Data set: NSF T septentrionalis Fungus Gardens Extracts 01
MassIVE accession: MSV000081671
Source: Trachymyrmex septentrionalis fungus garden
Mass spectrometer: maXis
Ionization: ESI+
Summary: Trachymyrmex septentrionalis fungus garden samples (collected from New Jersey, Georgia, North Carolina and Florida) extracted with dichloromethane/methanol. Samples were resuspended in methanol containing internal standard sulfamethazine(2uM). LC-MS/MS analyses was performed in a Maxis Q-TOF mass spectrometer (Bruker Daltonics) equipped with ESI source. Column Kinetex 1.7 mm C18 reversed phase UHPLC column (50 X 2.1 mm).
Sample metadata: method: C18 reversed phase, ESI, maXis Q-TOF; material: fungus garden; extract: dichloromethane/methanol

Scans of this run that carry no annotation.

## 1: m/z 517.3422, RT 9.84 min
(251.047;58)  (252.047;14)  (307.108;79)  (308.110;18)  (308.144;5)  (337.099;6)  (363.170;100)  (364.174;17)  (515.336;5)  (517.348;7)

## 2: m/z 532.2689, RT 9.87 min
(197.096;25)  (239.137;70)  (309.228;26)  (316.075;59)  (317.086;30)  (363.177;100)  (419.230;44)  (476.209;64)  (477.202;29)  (532.269;75)

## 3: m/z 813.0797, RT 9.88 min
(184.078;38)  (233.172;39)  (389.247;33)  (447.288;34)  (505.333;33)  (597.486;60)  (599.503;100)  (621.411;37)  (643.527;69)  (737.487;36)

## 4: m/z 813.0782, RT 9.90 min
(233.177;50)  (447.293;59)  (505.332;25)  (597.483;23)  (599.500;87)  (600.505;47)  (621.414;54)  (643.524;100)  (644.529;65)  (811.563;25)

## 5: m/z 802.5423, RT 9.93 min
(184.073;44)  (233.172;25)  (599.496;80)  (600.497;54)  (619.469;100)  (620.468;46)  (743.459;61)  (744.466;27)  (745.477;41)  (802.534;72)

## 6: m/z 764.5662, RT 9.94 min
(184.074;2)  (187.147;1)  (251.177;1)  (341.016;1)  (575.504;3)  (576.504;2)  (621.477;1)  (627.542;1)  (705.529;2)  (764.567;100)

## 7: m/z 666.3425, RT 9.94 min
(237.221;26)  (247.201;24)  (337.216;17)  (351.265;100)  (351.297;44)  (352.278;53)  (356.110;21)  (369.308;27)  (499.352;29)  (666.350;45)

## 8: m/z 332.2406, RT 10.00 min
(99.981;1)  (201.067;2)  (205.104;3)  (232.131;3)  (244.077;3)  (253.072;2)  (260.023;3)  (267.082;2)  (326.905;1)  (332.240;100)

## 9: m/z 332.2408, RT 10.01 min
(196.113;4)  (204.114;4)  (251.036;2)  (271.102;3)  (314.171;4)  (332.238;100)

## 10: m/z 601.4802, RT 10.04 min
(200.175;8)  (219.032;6)  (219.206;7)  (320.182;9)  (321.233;18)  (321.261;6)  (362.025;6)  (538.455;7)  (599.477;10)  (601.478;100)

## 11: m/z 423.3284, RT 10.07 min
(167.992;9)  (181.069;29)  (223.113;42)  (237.130;53)  (293.195;24)  (335.240;35)  (336.243;9)  (349.248;11)  (351.270;8)  (423.328;100)

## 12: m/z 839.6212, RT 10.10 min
(233.176;21)  (236.032;100)  (599.525;20)  (600.513;22)  (674.514;15)  (679.456;17)  (720.460;23)  (720.487;21)  (835.530;34)  (836.531;40)

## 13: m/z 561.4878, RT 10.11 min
(247.210;13)  (251.047;15)  (262.250;100)  (263.259;19)  (264.248;14)  (282.283;20)  (310.309;32)  (351.242;14)  (457.291;16)  (502.344;18)

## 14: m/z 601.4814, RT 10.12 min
(207.112;4)  (303.229;5)  (319.224;13)  (321.243;10)  (367.366;3)  (391.145;4)  (411.357;14)  (542.436;3)  (599.492;4)  (601.480;100)

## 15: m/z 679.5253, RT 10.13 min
(265.178;24)  (279.134;31)  (353.208;33)  (391.259;100)  (409.271;49)  (465.326;50)  (495.273;25)  (521.388;42)  (596.469;39)  (679.522;44)

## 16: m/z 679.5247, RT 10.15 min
(279.132;48)  (335.195;100)  (391.259;92)  (392.270;37)  (465.334;69)  (483.344;31)  (495.263;43)  (551.322;32)  (595.468;28)  (679.518;32)

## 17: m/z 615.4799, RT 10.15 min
(173.143;14)  (177.091;100)  (193.121;45)  (309.202;27)  (337.230;35)  (339.244;16)  (340.292;15)  (469.348;23)  (470.352;14)  (612.406;29)

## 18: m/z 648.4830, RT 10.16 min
(193.125;6)  (226.122;11)  (265.180;7)  (286.142;38)  (287.147;14)  (304.156;22)  (378.226;38)  (379.228;6)  (406.223;14)  (646.257;100)

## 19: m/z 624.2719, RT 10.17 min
(221.042;11)  (305.079;13)  (345.162;9)  (361.138;35)  (362.139;23)  (401.227;9)  (512.144;45)  (568.209;81)  (569.215;18)  (624.273;100)

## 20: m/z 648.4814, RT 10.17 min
(190.121;16)  (226.121;17)  (245.118;11)  (286.143;42)  (304.153;24)  (322.161;17)  (360.222;10)  (378.225;38)  (406.229;17)  (646.253;100)

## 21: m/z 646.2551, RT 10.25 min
(190.125;6)  (229.068;4)  (245.116;7)  (286.144;15)  (287.146;4)  (304.160;9)  (322.168;7)  (490.349;10)  (643.523;4)  (646.255;100)

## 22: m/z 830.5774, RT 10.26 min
(236.030;17)  (297.132;8)  (320.078;6)  (334.169;11)  (599.498;20)  (600.501;8)  (621.484;10)  (770.564;13)  (828.549;9)  (830.576;100)

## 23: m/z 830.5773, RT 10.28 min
(236.031;7)  (295.109;7)  (334.161;8)  (335.174;9)  (352.180;8)  (599.511;19)  (770.552;14)  (827.598;8)  (828.555;10)  (830.576;100)

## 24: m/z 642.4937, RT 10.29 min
(193.051;49)  (202.072;35)  (211.059;33)  (213.077;100)  (214.083;24)  (229.067;28)  (268.191;46)  (286.199;35)  (314.197;36)  (398.332;31)

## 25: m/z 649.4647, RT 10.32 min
(213.078;6)  (215.076;3)  (245.230;3)  (425.207;4)  (477.320;3)  (535.324;6)  (537.338;19)  (538.346;4)  (647.447;28)  (649.462;100)

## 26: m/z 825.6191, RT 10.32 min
(260.164;12)  (288.162;14)  (306.171;23)  (333.160;10)  (334.164;100)  (335.167;21)  (352.175;63)  (473.307;16)  (529.368;30)  (530.377;13)

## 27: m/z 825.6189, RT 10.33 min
(288.161;15)  (306.169;25)  (334.165;100)  (335.167;20)  (352.177;83)  (353.179;36)  (473.304;36)  (529.368;38)  (530.367;24)  (566.336;17)

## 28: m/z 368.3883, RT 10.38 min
(190.138;7)  (214.219;6)  (260.149;7)  (268.869;8)  (284.297;44)  (285.299;28)  (298.306;7)  (314.350;7)  (366.373;6)  (368.386;100)

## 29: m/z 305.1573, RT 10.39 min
(229.892;12)  (233.900;9)  (251.908;10)  (254.901;6)  (305.155;100)

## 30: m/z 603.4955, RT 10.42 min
(187.149;12)  (257.222;19)  (287.236;12)  (303.229;17)  (321.239;20)  (464.403;9)  (517.340;10)  (522.504;10)  (601.335;12)  (603.503;100)

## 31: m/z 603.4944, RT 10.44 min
(194.996;16)  (287.237;23)  (304.292;19)  (325.272;16)  (345.161;16)  (543.255;14)  (601.417;26)  (601.492;26)  (601.543;16)  (603.496;100)

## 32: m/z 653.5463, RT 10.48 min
(190.123;21)  (192.141;14)  (216.103;8)  (220.096;24)  (236.128;8)  (262.106;73)  (264.123;100)  (280.117;12)  (282.137;10)  (544.360;20)

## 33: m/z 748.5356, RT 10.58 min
(377.317;32)  (565.345;34)  (579.359;28)  (604.526;32)  (688.511;53)  (691.488;55)  (733.533;32)  (744.824;38)  (745.546;42)  (748.531;100)

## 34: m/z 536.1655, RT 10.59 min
(223.062;21)  (239.097;15)  (281.049;39)  (282.280;22)  (299.062;100)  (300.063;17)  (301.061;22)  (326.964;19)  (344.977;23)  (415.034;29)

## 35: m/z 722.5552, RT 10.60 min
(267.182;17)  (279.179;100)  (295.172;45)  (329.259;19)  (551.333;16)  (578.541;19)  (640.584;16)  (666.498;16)  (720.451;17)  (720.967;16)

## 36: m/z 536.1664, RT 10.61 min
(225.044;12)  (239.099;12)  (281.053;36)  (282.281;27)  (285.010;10)  (299.063;100)  (300.066;24)  (344.977;37)  (359.025;10)  (415.041;24)

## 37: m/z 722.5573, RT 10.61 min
(201.127;15)  (279.176;100)  (295.167;11)  (484.808;11)  (551.327;11)  (578.526;15)  (579.531;12)  (704.485;13)  (720.504;14)  (720.737;13)

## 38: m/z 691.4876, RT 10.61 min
(217.198;23)  (327.081;35)  (453.220;59)  (495.267;22)  (565.344;100)  (566.339;20)  (575.507;46)  (576.502;27)  (689.481;21)  (691.487;71)

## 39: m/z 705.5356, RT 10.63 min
(177.090;35)  (265.182;43)  (337.236;29)  (377.320;76)  (497.379;28)  (579.360;33)  (580.368;26)  (594.398;37)  (691.477;100)  (692.490;46)

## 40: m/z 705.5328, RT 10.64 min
(177.084;22)  (277.162;26)  (377.324;52)  (561.483;43)  (562.495;38)  (565.352;27)  (579.364;24)  (691.485;100)  (692.487;55)  (703.497;41)

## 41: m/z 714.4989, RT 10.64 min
(254.151;22)  (325.235;21)  (433.309;42)  (434.315;38)  (573.483;64)  (574.483;23)  (575.504;100)  (599.501;37)  (601.512;24)  (657.493;30)

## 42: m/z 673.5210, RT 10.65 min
(177.090;89)  (184.085;20)  (193.144;23)  (265.175;56)  (337.234;100)  (338.232;40)  (392.304;22)  (426.320;33)  (497.387;34)  (671.498;46)

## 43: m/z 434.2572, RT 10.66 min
(167.995;29)  (209.996;7)  (212.235;10)  (244.182;12)  (302.965;18)  (324.271;9)  (391.986;8)  (405.244;7)  (432.417;11)  (434.255;100)

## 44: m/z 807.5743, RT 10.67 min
(236.030;100)  (575.502;20)  (597.483;23)  (599.528;8)  (601.517;12)  (603.538;11)  (623.502;12)  (695.460;15)  (696.473;8)  (807.586;9)

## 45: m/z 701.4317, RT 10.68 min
(282.279;7)  (355.071;17)  (357.075;7)  (461.248;7)  (511.279;7)  (561.498;14)  (562.496;12)  (698.441;7)  (698.953;8)  (701.432;100)

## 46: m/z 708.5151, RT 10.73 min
(453.223;17)  (474.314;26)  (565.346;63)  (566.355;26)  (579.349;18)  (580.355;18)  (594.402;20)  (691.480;100)  (692.493;68)  (706.527;76)

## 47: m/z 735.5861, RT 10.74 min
(251.139;9)  (381.277;10)  (391.259;100)  (392.256;13)  (409.273;19)  (521.393;16)  (651.528;25)  (732.022;10)  (732.431;10)  (735.587;16)

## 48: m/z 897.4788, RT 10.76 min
(415.180;25)  (563.226;100)  (564.233;48)  (565.230;12)  (619.287;41)  (620.288;29)  (675.356;42)  (676.365;20)  (711.277;15)  (731.402;16)

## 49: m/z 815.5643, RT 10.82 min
(236.032;59)  (237.042;7)  (265.252;11)  (576.521;8)  (599.502;13)  (601.518;100)  (602.324;6)  (602.519;79)  (603.522;21)  (696.463;9)

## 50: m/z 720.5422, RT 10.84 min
(260.124;10)  (278.140;11)  (436.262;18)  (577.349;17)  (579.360;22)  (608.420;43)  (610.421;16)  (705.499;29)  (706.502;20)  (720.548;100)

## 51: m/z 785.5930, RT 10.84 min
(184.073;15)  (239.237;4)  (263.237;6)  (575.503;100)  (576.507;22)

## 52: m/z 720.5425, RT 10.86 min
(436.267;33)  (453.221;33)  (496.292;67)  (579.362;42)  (580.358;29)  (608.417;100)  (609.413;34)  (704.489;29)  (705.492;85)  (720.542;77)

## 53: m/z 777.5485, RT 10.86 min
(184.074;55)  (249.079;13)  (265.072;12)  (267.079;31)  (268.092;15)  (355.066;21)  (575.501;13)  (665.426;18)  (775.532;45)  (777.553;100)

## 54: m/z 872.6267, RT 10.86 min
(178.119;8)  (205.163;11)  (231.028;11)  (323.110;10)  (363.159;12)  (380.185;9)  (395.237;7)  (812.604;11)  (870.611;22)  (872.629;100)

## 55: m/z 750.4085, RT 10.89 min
(565.343;4)  (709.382;100)  (710.385;42)  (711.382;54)  (712.383;14)

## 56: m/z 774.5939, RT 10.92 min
(245.217;11)  (267.085;20)  (285.096;24)  (293.195;11)  (455.289;11)  (511.357;100)  (512.357;29)  (514.375;12)  (555.427;14)  (774.596;45)

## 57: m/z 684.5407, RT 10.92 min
(193.045;12)  (195.068;16)  (221.041;24)  (223.070;13)  (239.055;100)  (240.060;17)  (295.122;18)  (496.267;15)  (555.517;12)  (681.611;20)

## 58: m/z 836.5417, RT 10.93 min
(218.026;15)  (236.029;100)  (576.271;12)  (601.529;16)  (623.493;30)  (721.479;13)  (832.510;28)  (833.508;35)  (834.505;11)  (836.538;26)

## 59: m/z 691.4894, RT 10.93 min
(327.077;11)  (439.199;14)  (453.218;25)  (565.347;19)  (575.503;9)  (576.511;12)  (577.369;10)  (578.371;11)  (689.496;100)  (691.487;27)

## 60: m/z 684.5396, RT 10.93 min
(221.042;26)  (239.056;100)  (240.052;15)  (295.115;14)  (313.130;11)  (552.328;14)  (553.329;12)  (616.532;16)  (660.415;12)  (682.563;18)

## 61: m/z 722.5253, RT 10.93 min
(295.180;21)  (453.220;17)  (548.405;18)  (579.361;98)  (580.360;36)  (608.408;38)  (703.487;18)  (705.503;100)  (706.500;48)  (720.541;82)

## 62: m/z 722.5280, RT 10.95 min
(277.165;21)  (453.219;33)  (579.359;67)  (580.366;51)  (581.365;19)  (583.474;14)  (608.408;33)  (705.506;100)  (706.498;44)  (720.543;51)

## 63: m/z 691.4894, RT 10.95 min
(327.079;8)  (391.208;8)  (453.227;21)  (565.343;36)  (575.501;22)  (576.502;9)  (577.374;19)  (579.385;18)  (689.493;100)  (689.692;10)

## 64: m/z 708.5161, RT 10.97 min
(453.214;37)  (454.215;26)  (565.349;49)  (566.335;22)  (579.360;91)  (580.351;22)  (691.478;100)  (692.488;75)  (693.490;32)  (705.509;22)

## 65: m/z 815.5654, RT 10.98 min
(236.030;26)  (237.036;5)  (238.034;7)  (378.307;6)  (577.523;7)  (601.518;100)  (602.521;29)  (603.527;10)  (811.545;7)  (813.616;12)

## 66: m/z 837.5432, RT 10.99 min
(236.030;100)  (237.034;12)  (240.002;10)  (601.495;12)  (623.499;19)  (649.462;12)  (721.476;16)  (761.591;22)  (833.511;25)  (835.560;16)

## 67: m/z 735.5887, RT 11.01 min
(279.134;32)  (391.258;100)  (493.401;20)  (497.274;45)  (521.397;47)  (522.398;30)  (522.423;26)  (623.470;25)  (733.468;34)  (735.592;29)

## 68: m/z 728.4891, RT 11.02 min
(194.083;9)  (298.278;12)  (310.313;8)  (364.180;10)  (419.238;11)  (711.404;8)  (725.465;9)  (726.478;12)  (726.554;8)  (728.489;100)

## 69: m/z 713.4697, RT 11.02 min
(264.269;10)  (282.276;26)  (306.279;12)  (406.315;11)  (411.391;10)  (573.487;12)  (575.501;16)  (678.643;16)  (696.654;15)  (713.472;100)

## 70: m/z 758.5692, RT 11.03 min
(184.075;100)  (185.079;13)  (251.202;6)  (431.257;7)  (515.386;7)  (571.005;5)  (621.479;14)  (645.433;6)  (755.540;7)  (758.577;66)

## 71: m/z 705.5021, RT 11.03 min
(225.045;17)  (453.221;58)  (454.215;18)  (561.493;24)  (565.339;29)  (579.363;100)  (580.363;40)  (691.485;42)  (692.483;30)  (705.508;55)

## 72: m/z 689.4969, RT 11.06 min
(197.079;8)  (223.059;6)  (241.068;22)  (242.075;7)  (575.506;4)  (577.372;23)  (579.390;13)  (580.397;4)  (686.443;4)  (689.497;100)

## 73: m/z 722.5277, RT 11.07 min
(327.084;7)  (453.218;28)  (454.223;8)  (579.360;74)  (580.365;24)  (581.372;7)  (703.479;6)  (705.500;100)  (706.502;49)  (707.512;11)

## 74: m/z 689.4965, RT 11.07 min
(167.997;4)  (196.071;5)  (223.064;5)  (241.068;9)  (439.200;4)  (576.508;9)  (577.371;34)  (578.367;10)  (579.370;9)  (689.493;100)

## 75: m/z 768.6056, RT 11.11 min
(184.073;100)  (350.196;64)  (422.320;23)  (424.266;52)  (480.333;43)  (554.412;24)  (579.364;54)  (580.355;25)  (639.496;26)  (706.501;65)

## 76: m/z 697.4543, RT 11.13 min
(279.196;10)  (359.254;9)  (419.264;9)  (575.496;13)  (577.497;12)  (597.493;9)  (639.496;100)  (640.512;31)  (695.498;9)  (695.606;8)

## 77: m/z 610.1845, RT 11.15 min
(239.096;38)  (240.097;15)  (281.050;15)  (285.011;37)  (286.009;12)  (299.061;40)  (355.071;100)  (356.070;25)  (357.072;13)  (418.999;17)

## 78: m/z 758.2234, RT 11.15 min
(184.075;25)  (239.094;29)  (281.053;58)  (299.061;100)  (300.064;26)  (341.018;31)  (355.070;33)  (359.027;58)  (415.037;58)  (429.092;29)

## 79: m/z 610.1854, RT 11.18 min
(239.096;49)  (267.001;19)  (281.050;14)  (285.011;43)  (299.062;51)  (355.071;100)  (356.072;41)  (357.070;21)  (400.984;24)  (418.995;28)

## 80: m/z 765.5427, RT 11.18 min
(300.063;42)  (579.364;76)  (580.362;29)  (599.510;30)  (621.486;45)  (705.502;100)  (706.510;49)  (720.447;35)  (727.475;28)  (765.542;95)

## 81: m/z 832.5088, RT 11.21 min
(236.030;22)  (243.178;11)  (439.217;22)  (441.233;10)  (552.274;18)  (576.263;15)  (577.264;17)  (704.586;10)  (830.605;11)  (832.506;100)

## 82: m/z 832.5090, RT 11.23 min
(175.131;9)  (263.233;9)  (321.107;14)  (439.215;12)  (449.301;9)  (721.492;10)  (828.840;10)  (830.158;10)  (830.628;9)  (832.504;100)

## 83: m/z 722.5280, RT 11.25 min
(327.078;8)  (453.219;28)  (454.224;9)  (579.359;70)  (580.365;30)  (581.365;9)  (705.502;100)  (706.508;54)  (707.508;13)  (708.514;4)

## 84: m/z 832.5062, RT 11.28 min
(236.028;21)  (552.281;13)  (554.291;16)  (599.502;12)  (625.020;12)  (705.500;14)  (829.609;13)  (830.609;14)  (830.664;13)  (832.504;100)

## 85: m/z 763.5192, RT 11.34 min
(255.161;18)  (579.367;18)  (607.387;31)  (609.412;26)  (664.317;100)  (665.317;25)  (666.320;55)  (696.315;18)  (705.501;40)  (706.501;39)

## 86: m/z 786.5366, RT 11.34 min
(184.076;47)  (439.203;20)  (495.274;23)  (496.265;31)  (551.334;92)  (552.338;94)  (575.508;55)  (607.393;100)  (608.395;57)  (727.478;21)

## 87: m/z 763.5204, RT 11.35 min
(438.289;21)  (579.361;67)  (608.254;20)  (621.480;26)  (664.325;100)  (665.326;34)  (666.319;35)  (705.505;70)  (706.511;47)  (761.044;33)

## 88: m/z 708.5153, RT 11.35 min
(453.225;21)  (495.266;49)  (551.330;100)  (552.328;26)  (579.360;39)  (607.392;61)  (608.393;34)  (663.450;23)  (705.496;26)  (706.503;19)

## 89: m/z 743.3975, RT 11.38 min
(495.261;8)  (551.331;11)  (599.504;13)  (601.522;7)  (604.534;7)  (607.388;9)  (685.438;100)  (686.437;54)  (687.456;11)  (741.518;7)

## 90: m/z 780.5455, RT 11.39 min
(184.073;100)  (299.066;12)  (495.273;28)  (551.326;41)  (552.331;13)  (575.501;15)  (607.393;30)  (608.393;27)  (663.451;20)  (777.627;9)

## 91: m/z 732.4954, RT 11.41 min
(551.331;11)  (592.342;6)  (608.396;6)  (687.448;8)  (688.434;10)  (727.483;7)  (728.487;92)  (729.489;100)  (730.494;29)  (730.586;7)

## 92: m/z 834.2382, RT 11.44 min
(221.085;17)  (281.052;18)  (285.007;28)  (299.060;32)  (355.072;100)  (356.074;25)  (357.069;25)  (359.032;27)  (415.035;35)  (832.508;20)

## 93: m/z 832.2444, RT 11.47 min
(239.096;37)  (281.051;22)  (299.064;39)  (300.064;20)  (355.071;100)  (356.070;25)  (357.072;16)  (359.029;19)  (415.034;27)  (429.092;17)

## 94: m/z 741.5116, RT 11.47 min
(181.117;25)  (215.147;35)  (245.124;26)  (289.235;23)  (381.339;31)  (411.304;23)  (463.280;56)  (599.515;100)  (685.438;55)  (686.438;51)

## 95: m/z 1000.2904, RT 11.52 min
(299.061;28)  (301.066;16)  (342.020;16)  (355.070;100)  (359.035;14)  (360.042;18)  (371.105;27)  (373.092;23)  (429.091;34)  (430.090;26)

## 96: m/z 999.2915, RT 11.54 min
(281.053;22)  (299.062;43)  (355.070;100)  (356.073;70)  (357.081;24)  (359.030;64)  (371.100;54)  (372.104;39)  (429.087;54)  (430.086;31)

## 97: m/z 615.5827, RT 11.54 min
(297.290;8)  (300.063;7)  (338.273;7)  (357.069;9)  (433.016;6)  (553.488;6)  (557.503;7)  (597.322;9)  (613.563;8)  (615.584;100)

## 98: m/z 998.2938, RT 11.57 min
(223.064;27)  (239.101;20)  (281.055;20)  (299.065;34)  (341.023;27)  (355.074;100)  (356.073;30)  (359.030;73)  (371.121;22)  (429.093;38)

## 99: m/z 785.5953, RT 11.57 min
(184.075;100)  (509.493;12)  (575.506;30)  (601.506;18)  (727.485;71)  (728.487;32)  (728.549;13)  (729.483;16)  (764.178;14)  (785.589;27)

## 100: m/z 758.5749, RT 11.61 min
(184.073;100)  (243.211;14)  (297.279;42)  (341.197;14)  (498.836;15)  (505.339;24)  (599.505;16)  (641.515;59)  (756.623;15)  (758.564;15)
